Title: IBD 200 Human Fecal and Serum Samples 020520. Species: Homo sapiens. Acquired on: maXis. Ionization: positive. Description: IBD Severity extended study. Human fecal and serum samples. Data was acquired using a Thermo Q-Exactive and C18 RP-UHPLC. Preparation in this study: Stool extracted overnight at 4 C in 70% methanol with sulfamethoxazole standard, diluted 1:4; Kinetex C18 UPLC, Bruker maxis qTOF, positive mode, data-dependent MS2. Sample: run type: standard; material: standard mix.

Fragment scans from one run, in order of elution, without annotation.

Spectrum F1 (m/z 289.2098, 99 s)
75.0267:8.7
104.9828:32.0
118.9967:27.5
121.0147:100.0
122.0138:12.2
137.0096:79.4
138.0092:21.3
153.0027:39.7
155.0208:31.1
171.0159:22.7

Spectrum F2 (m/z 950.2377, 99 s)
329.1939:32.1
330.1961:7.6
331.1972:3.3
644.0108:100.0
645.0105:17.6
646.0027:3.3

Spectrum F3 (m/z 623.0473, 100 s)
351.9603:6.7
393.9725:15.7
413.9752:8.6
415.9722:15.2
455.9870:20.2
475.9938:19.8
477.9907:38.2
540.0065:100.0
541.0050:11.0
558.0196:33.7

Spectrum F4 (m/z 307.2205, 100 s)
104.9825:9.1
118.9987:27.2
121.0141:100.0
122.0134:8.1
122.9946:7.2
137.0095:85.5
138.0076:10.1
153.0050:32.7
155.0217:19.4
171.0140:31.8

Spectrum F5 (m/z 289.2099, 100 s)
104.9828:19.2
118.9992:25.0
121.0144:100.0
122.0135:21.0
122.9930:12.3
137.0087:63.7
138.0087:14.1
153.0036:43.7
155.0205:15.4
171.0149:28.2

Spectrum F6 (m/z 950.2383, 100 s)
329.1955:38.7
330.1968:6.2
331.1984:4.3
644.0104:100.0
645.0156:12.8
646.0076:2.3

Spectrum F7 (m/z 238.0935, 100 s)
84.9614:5.9
114.9535:5.9
118.9490:5.1
122.0220:5.2
165.9053:5.3
182.0610:100.0
183.0631:8.3
194.0610:21.1
210.0544:27.5
210.0911:33.6

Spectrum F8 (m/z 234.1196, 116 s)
75.0266:10.7
100.9366:13.9
118.9476:11.2
132.0832:10.8
163.0982:11.5
174.0932:27.2
176.1081:100.0
190.0899:17.8
204.1014:21.0
206.1176:12.1

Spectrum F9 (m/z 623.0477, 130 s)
331.9547:8.7
393.9725:13.7
413.9765:11.0
415.9715:9.3
455.9915:15.5
475.9958:21.0
477.9896:35.0
540.0068:100.0
541.0059:12.3
558.0166:27.2

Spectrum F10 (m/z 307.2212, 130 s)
104.9828:6.2
118.9990:25.7
121.0144:100.0
122.0143:14.5
137.0092:67.6
138.0103:13.3
153.0042:31.5
155.0175:12.0
171.0137:16.4
172.0144:6.8

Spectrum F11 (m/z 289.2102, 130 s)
104.9825:12.9
118.9988:59.5
121.0146:100.0
122.0154:9.8
123.0104:15.7
137.0103:94.7
153.0046:29.0
155.0168:20.3
157.0021:11.6
171.0146:36.8

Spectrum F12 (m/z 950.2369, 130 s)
329.1963:25.6
330.1955:9.1
331.1943:2.2
644.0099:100.0
645.0092:14.5

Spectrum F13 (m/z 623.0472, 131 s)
331.9536:7.9
393.9717:18.2
413.9770:9.4
415.9749:10.6
455.9874:19.4
475.9957:17.8
477.9897:41.3
540.0061:100.0
541.0100:11.4
558.0176:31.1

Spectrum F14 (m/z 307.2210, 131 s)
104.9831:14.7
118.9988:42.0
121.0144:95.1
122.0162:18.9
137.0091:100.0
138.0105:11.3
153.0053:46.9
155.0191:25.1
171.0161:26.8
192.1020:10.3

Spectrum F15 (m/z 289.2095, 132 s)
104.9828:12.3
118.9981:34.1
119.9971:9.8
121.0150:100.0
137.0087:90.7
138.9885:13.1
139.0035:10.0
153.0050:34.8
155.0205:29.2
171.0156:19.0

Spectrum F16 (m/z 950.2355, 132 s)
329.1961:33.3
330.1967:5.9
331.1927:2.7
643.9186:2.5
644.0110:100.0
645.0127:18.2
646.0128:3.4

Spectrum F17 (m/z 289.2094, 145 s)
118.9994:66.4
121.0148:100.0
122.9949:20.4
137.0088:72.6
153.0038:42.7
155.0206:24.2
182.0606:22.3
210.0581:22.1
212.1083:96.4
238.0872:42.9

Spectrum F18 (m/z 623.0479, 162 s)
331.9532:10.5
393.9731:20.0
413.9788:10.8
415.9745:12.7
455.9874:17.2
475.9926:18.2
477.9901:37.6
540.0065:100.0
541.0099:11.0
558.0178:33.7

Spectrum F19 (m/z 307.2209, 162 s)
118.9996:18.5
121.0143:100.0
122.9965:9.1
123.0138:7.0
137.0088:39.5
138.0084:7.9
139.0037:7.5
153.0031:21.4
155.0195:11.1
171.0170:13.4

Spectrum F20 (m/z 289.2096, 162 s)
75.0274:12.2
104.9835:6.7
118.9980:25.3
121.0151:100.0
123.0147:7.7
137.0098:68.9
138.0101:10.8
153.0034:27.9
155.0223:17.0
171.0153:15.6

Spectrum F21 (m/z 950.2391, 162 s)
329.1944:31.5
330.1964:10.1
644.0112:100.0
645.0133:14.1
646.0240:2.7

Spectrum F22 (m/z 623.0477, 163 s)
331.9541:7.6
393.9706:16.7
413.9780:11.6
415.9732:12.4
455.9899:16.0
475.9946:20.4
477.9917:31.3
540.0062:100.0
541.0125:9.8
558.0176:33.1

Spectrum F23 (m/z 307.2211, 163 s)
75.0262:15.6
104.9824:14.8
118.9984:24.7
121.0140:100.0
122.0157:16.8
137.0089:75.8
138.0092:23.8
139.0073:11.7
153.0041:51.7
171.0143:22.8

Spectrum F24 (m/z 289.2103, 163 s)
104.9828:12.6
118.9989:34.9
121.0138:100.0
122.0147:16.8
137.0101:81.3
138.9896:9.6
153.0035:33.5
155.0207:16.1
157.0007:7.3
171.0158:31.4

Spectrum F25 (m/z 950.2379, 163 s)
329.1975:32.6
330.1953:10.3
622.0302:2.2
644.0104:100.0
645.0168:12.0
646.0141:5.6
759.7518:2.2

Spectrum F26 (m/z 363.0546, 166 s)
162.0324:13.9
180.0451:20.1
190.0341:10.4
195.9761:22.5
231.9944:8.8
317.0400:73.5
319.0389:11.6
335.0503:100.0
336.0487:10.1
353.0622:19.7

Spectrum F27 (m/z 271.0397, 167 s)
65.0401:16.7
80.0506:9.8
92.0502:64.6
93.0552:5.1
108.0447:100.0
109.0468:6.7
110.0616:3.9
156.0123:30.2
176.9412:2.6
211.0710:2.9

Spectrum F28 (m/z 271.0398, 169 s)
65.0393:18.9
80.0499:9.6
92.0500:83.7
93.0531:6.1
108.0450:100.0
109.0485:7.6
110.0607:4.5
116.0286:9.7
156.0120:16.9

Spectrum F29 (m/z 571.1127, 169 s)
89.0607:3.5
156.0129:3.1
226.0208:2.3
291.1471:2.2
293.0162:17.4
294.0224:2.5
301.0744:100.0
302.0748:17.6
303.0739:4.8
314.9998:4.9

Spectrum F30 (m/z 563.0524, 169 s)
108.0443:3.7
156.0143:12.0
271.0324:9.8
293.0144:100.0
294.0167:10.8
295.0117:11.2
308.9825:7.3
326.9959:3.3
345.0045:5.2
363.0122:3.6

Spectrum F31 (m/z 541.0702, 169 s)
92.0494:5.0
108.0449:10.2
109.0492:2.3
116.0272:3.6
156.0125:100.0
157.0156:13.0
158.0093:3.6
271.0329:74.4
272.0346:7.4
273.0280:4.5

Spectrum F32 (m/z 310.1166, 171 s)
121.0141:3.9
182.0612:32.6
210.0554:41.3
210.0928:27.0
211.0590:7.1
211.0937:3.6
238.0876:100.0
239.0908:16.3
282.0768:15.4
283.0787:3.7

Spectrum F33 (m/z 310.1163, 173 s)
121.0152:6.8
182.0604:32.2
183.0681:4.9
210.0566:28.4
210.0923:24.9
211.0594:5.1
211.0958:3.9
238.0878:100.0
239.0886:14.0
282.0766:14.8

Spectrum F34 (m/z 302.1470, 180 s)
137.0075:2.8
182.0608:10.9
210.0559:55.1
210.0931:23.2
211.0605:3.1
211.0984:9.4
228.0811:2.3
238.0866:100.0
239.0910:13.5
270.1112:15.3

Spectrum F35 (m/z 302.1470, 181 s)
182.0585:19.2
207.9641:4.8
210.0570:18.4
210.0919:29.1
211.0997:6.1
223.0595:6.1
238.0870:100.0
239.0887:20.1
270.1161:14.5

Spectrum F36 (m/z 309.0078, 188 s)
118.9997:24.7
121.0140:100.0
122.0134:14.0
137.0094:33.8
138.0121:7.6
139.0084:9.3
153.0057:24.1
156.0163:7.6
171.0170:11.8
210.0519:9.4

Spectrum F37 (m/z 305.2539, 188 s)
104.9815:10.6
118.9982:12.9
121.0138:100.0
137.0091:89.1
138.0086:10.2
138.9909:20.2
153.0053:31.3
155.0210:10.6
156.0149:12.9
171.0160:9.5

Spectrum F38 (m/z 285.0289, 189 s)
65.0392:13.3
80.0502:5.9
92.0500:77.1
93.0537:4.6
108.0451:100.0
109.0485:6.8
110.0612:4.6
130.0172:10.0
132.0148:2.8
156.0121:26.5

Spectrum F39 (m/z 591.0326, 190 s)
133.0867:6.3
146.0938:7.2
285.0213:7.1
287.0201:8.9
307.0053:100.0
308.0084:21.0
309.0034:22.4
322.9713:9.8
344.9817:5.5
358.9890:8.9

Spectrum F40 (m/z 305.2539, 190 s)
121.0144:100.0
130.0145:6.0
137.0092:65.4
153.0052:27.0
155.0220:8.9
156.0122:6.4
171.0156:8.8
205.1090:20.4
223.1204:22.1
303.1386:7.0

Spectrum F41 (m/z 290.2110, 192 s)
104.9829:29.2
118.9979:65.4
121.0146:74.6
122.0139:23.1
122.9940:17.7
123.0116:11.4
137.0091:100.0
153.0054:50.5
155.0197:13.6
171.0188:12.7

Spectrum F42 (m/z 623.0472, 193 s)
331.9553:14.5
393.9714:15.1
413.9789:13.5
415.9748:11.4
455.9868:20.4
475.9936:17.5
477.9926:41.8
540.0054:100.0
541.0081:12.1
558.0176:28.3

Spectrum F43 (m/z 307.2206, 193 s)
118.9971:19.4
121.0146:100.0
122.0127:7.7
122.9940:12.4
123.0111:16.0
137.0101:66.2
138.0089:23.4
153.0026:42.6
155.0201:15.4
171.0146:23.6

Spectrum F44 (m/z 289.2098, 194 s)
104.9829:14.8
118.9983:35.4
121.0143:100.0
122.0139:14.2
122.9941:22.0
137.0090:56.7
138.9885:14.7
153.0041:27.6
155.0196:9.9
171.0143:22.4

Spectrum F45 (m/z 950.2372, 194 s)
329.1951:23.9
330.1965:6.5
331.1940:2.8
644.0099:100.0
645.0122:14.7

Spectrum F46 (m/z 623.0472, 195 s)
331.9560:10.6
393.9711:19.5
413.9773:11.2
415.9764:10.5
455.9868:22.1
475.9953:19.1
477.9880:43.1
540.0074:100.0
541.0067:13.3
558.0163:33.6

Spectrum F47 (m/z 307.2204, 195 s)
104.9871:11.3
118.9988:21.7
121.0143:100.0
122.0155:15.8
137.0106:71.8
138.0093:7.3
153.0039:40.6
155.0010:9.3
155.0199:16.1
171.0155:22.9

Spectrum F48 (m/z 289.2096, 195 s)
104.9820:12.4
118.9991:31.6
121.0142:100.0
122.0141:7.2
137.0090:79.7
138.0133:7.9
153.0054:26.1
155.0188:8.4
156.9984:14.8
171.0143:15.7

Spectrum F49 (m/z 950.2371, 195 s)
329.1961:23.2
330.1956:6.1
331.1978:3.6
644.0110:100.0
645.0215:13.2
762.9091:2.7

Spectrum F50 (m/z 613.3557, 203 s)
74.0315:62.0
111.0731:68.6
133.0875:47.4
305.2488:100.0
307.2115:62.8
350.8894:58.4
371.4409:43.8
410.9469:57.7
501.4858:52.6
611.3369:44.5

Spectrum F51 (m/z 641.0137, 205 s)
133.0858:57.1
146.0989:37.7
177.1144:100.0
181.0929:22.6
235.7936:25.8
309.2151:24.6
367.2020:23.8
602.0283:33.7

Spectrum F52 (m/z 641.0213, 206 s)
89.0602:39.9
102.0695:32.3
133.0880:100.0
144.0778:34.1
146.0913:30.5
166.0900:64.1
221.1420:39.9
602.0167:80.7
620.8419:29.2
622.0295:43.0

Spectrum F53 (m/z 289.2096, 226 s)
104.9831:14.6
118.9983:29.6
119.9995:11.7
121.0136:100.0
122.0144:13.8
122.9953:12.6
137.0086:90.4
153.0044:45.6
155.0198:11.0
171.0152:19.7

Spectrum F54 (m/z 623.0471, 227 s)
331.9588:8.0
393.9722:16.3
413.9807:9.2
415.9718:14.3
455.9868:17.8
475.9913:17.9
477.9890:31.6
540.0063:100.0
541.0097:8.8
558.0186:24.4

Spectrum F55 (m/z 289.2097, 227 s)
104.9807:9.8
118.9988:44.5
121.0140:100.0
122.0146:12.3
122.9921:15.0
137.0090:64.4
138.0105:10.6
153.0048:39.4
156.9992:10.1
171.0138:31.2

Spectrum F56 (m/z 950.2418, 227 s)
329.1949:24.3
330.1949:13.4
331.1992:3.5
644.0118:100.0
645.0068:9.2
646.0309:3.8

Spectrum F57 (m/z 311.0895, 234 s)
92.0504:39.4
108.0452:67.7
141.0541:9.4
154.0624:17.1
156.0124:24.5
156.0778:100.0
157.0809:8.8
173.0598:13.5
218.0251:6.3
245.1047:7.2

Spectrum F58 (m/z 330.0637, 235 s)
121.0136:100.0
137.0106:32.6
153.0037:35.3
154.0598:21.1
156.0132:41.0
156.0789:82.9
171.0133:41.7
223.1172:37.2
232.0018:20.1
311.0835:75.9

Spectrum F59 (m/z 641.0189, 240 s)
87.0440:21.4
89.0596:47.4
102.0685:89.0
113.0587:32.7
124.0807:75.1
133.0867:100.0
146.0957:33.8
177.1178:26.9
188.0983:17.9
560.3036:19.9

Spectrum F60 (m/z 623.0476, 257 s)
331.9545:7.4
393.9732:15.5
413.9775:10.3
415.9734:10.9
455.9879:17.4
475.9942:15.2
477.9901:39.1
540.0070:100.0
541.0109:10.0
558.0167:35.6
